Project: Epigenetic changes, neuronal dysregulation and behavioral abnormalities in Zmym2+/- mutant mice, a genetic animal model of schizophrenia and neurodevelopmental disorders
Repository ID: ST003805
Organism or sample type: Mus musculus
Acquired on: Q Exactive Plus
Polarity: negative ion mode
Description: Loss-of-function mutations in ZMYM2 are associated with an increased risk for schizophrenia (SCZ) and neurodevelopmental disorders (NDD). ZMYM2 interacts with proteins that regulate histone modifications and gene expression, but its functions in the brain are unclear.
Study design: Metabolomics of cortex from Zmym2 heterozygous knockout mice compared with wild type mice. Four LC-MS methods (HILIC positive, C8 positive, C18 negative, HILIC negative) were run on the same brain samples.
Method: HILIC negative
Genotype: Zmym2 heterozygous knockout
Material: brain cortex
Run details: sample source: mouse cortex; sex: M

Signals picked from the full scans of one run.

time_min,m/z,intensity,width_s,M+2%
4.15,94.981,6.3e5,6,-
4.16,129.019,7.5e5,4,-
4.16,102.056,5.7e5,18,-
4.17,383.115,1.8e5,5,-
4.17,123.992,1.2e6,4,-
4.17,164.028,3.5e5,4,-
4.17,73.030,2.7e5,3,-
4.17,230.115,1.5e5,5,-
4.17,94.981,6.4e5,2,-
4.17,469.101,3.2e5,11,-
4.18,187.982,5.2e5,5,-
4.18,248.003,6.4e5,5,-
4.18,97.988,5.3e5,6,-
4.21,483.117,1.4e5,9,-
4.21,114.020,2.8e5,4,-
4.21,175.025,1.8e5,4,-
4.21,261.029,1.7e5,4,-
4.21,174.041,7.4e5,4,-
4.21,321.044,3.6e5,4,-
4.21,266.088,1.9e5,5,-
4.22,450.094,5.1e5,16,-
4.22,73.030,2.6e5,3,-
4.24,71.014,8.2e5,4,-
4.24,95.997,2.0e5,13,-
4.24,123.991,1.2e6,1,-
4.24,117.019,1.2e6,3,-
4.25,87.009,1.1e6,3,-
4.25,76.970,6.7e5,4,-
4.26,239.015,2.0e5,4,-
4.26,181.051,3.3e5,5,-
4.27,87.009,1.2e6,4,-
4.27,72.993,3.9e5,7,-
4.27,201.997,1.7e5,8,-
4.28,123.991,1.2e6,4,-
4.28,381.085,3.5e5,6,-
4.28,71.014,1.2e6,5,-
4.28,76.012,3.8e5,3,-
4.28,143.992,2.9e5,15,-
4.28,279.053,1.7e5,3,-
4.28,217.033,7.0e5,5,-
4.28,76.970,4.6e5,1,-
4.28,135.038,2.6e5,4,-
4.28,157.012,2.6e5,6,-
4.28,77.013,1.4e5,6,-
4.28,134.928,1.3e5,6,-
4.29,135.025,9.4e5,3,-
4.31,124.999,1.2e6,2,-
4.31,97.988,4.9e5,3,-
4.31,73.029,2.6e5,4,-
4.33,123.991,1.1e6,3,-
4.33,87.009,1.2e6,3,-
4.33,169.012,1.7e5,4,-
4.33,390.102,1.6e5,9,-
4.34,170.046,4.0e5,9,-
4.35,129.019,2.3e5,2,-
4.35,165.041,1.4e6,13,-
4.35,155.010,6.4e5,57,-
4.35,111.020,5.1e5,4,-
4.35,290.088,1.4e5,5,-
4.35,119.035,1.3e5,4,-
4.37,123.992,1.1e6,3,-
4.37,142.999,3.5e5,3,-
4.37,119.017,3.1e5,14,-
4.37,95.997,1.6e5,2,-
4.37,76.970,8.4e5,6,-
4.37,94.981,7.3e5,12,-
4.37,208.073,1.7e5,10,-
4.38,124.007,3.6e5,4,-
4.38,246.941,2.8e5,8,-
4.38,73.029,2.3e5,2,-
4.38,419.064,1.8e5,11,-
4.38,136.937,1.4e5,5,-
4.38,391.069,7.3e5,10,-
4.38,200.989,2.7e5,10,-
4.38,253.021,2.7e5,10,-
4.38,188.971,2.1e5,9,-
4.38,259.013,1.9e5,6,-
4.39,233.924,2.1e5,10,-
4.39,217.003,1.0e6,69,-
4.39,97.988,4.8e5,2,-
4.39,177.040,3.2e5,11,-
4.39,285.047,3.1e5,9,-
4.39,234.922,1.7e5,8,-
4.39,169.963,1.6e5,9,-
4.40,232.925,1.3e6,10,-
4.40,124.999,1.2e6,1,-
4.40,173.958,9.3e5,10,-
4.40,176.047,5.8e5,11,-
4.40,122.976,2.6e5,3,-
4.40,187.973,2.7e5,9,-
4.40,193.054,2.6e5,11,-
4.41,155.947,9.2e5,10,-
4.41,146.966,8.5e5,8,-
4.41,176.043,4.4e5,10,-
4.41,292.892,2.1e5,9,-
4.41,390.073,2.1e5,9,-
4.41,95.997,1.6e5,4,-
4.41,156.944,6.1e5,10,-
4.41,73.029,2.8e5,2,-
4.41,122.976,2.7e5,2,-
